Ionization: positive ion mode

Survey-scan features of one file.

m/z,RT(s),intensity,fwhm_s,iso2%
148.061,89,2.1e1,8,-
443.969,89,1.5e1,4,-
261.059,89,1.4e1,4,-
126.024,89,7.1e0,3,-
451.984,89,2.9e1,3,-
147.027,90,4.5e1,4,-
439.983,90,4.3e1,3,-
247.128,90,2.2e1,4,-
246.951,90,9.1e0,6,-
111.009,91,5.8e1,5,-
175.024,91,3.5e1,5,-
406.152,91,3.3e1,4,-
338.091,91,2.3e1,5,-
187.110,91,2.1e1,4,-
291.953,91,2.1e1,4,-
322.589,91,1.4e1,4,-
589.067,91,1.2e1,5,-
116.071,91,1.0e1,4,-
589.867,91,7.8e0,4,-
157.016,91,5.2e1,7,-
394.982,91,3.9e1,4,-
230.990,91,3.6e1,4,-
201.954,91,3.2e1,6,-
187.106,91,2.0e1,5,-
332.132,91,1.8e1,4,-
392.968,91,8.1e0,5,-
229.156,92,5.1e1,4,-
141.960,94,5.1e1,7,-
130.967,94,2.5e1,11,-
118.944,95,7.6e0,6,-
322.584,95,8.1e0,4,-
113.965,96,3.4e1,15,-
291.964,96,1.4e1,3,-
130.050,96,3.5e1,4,-
135.951,96,1.3e1,3,-
256.944,97,7.1e0,5,-
228.970,98,4.5e1,4,-
211.965,98,2.3e1,4,-
104.111,98,1.0e1,6,-
145.932,99,9.4e0,5,-
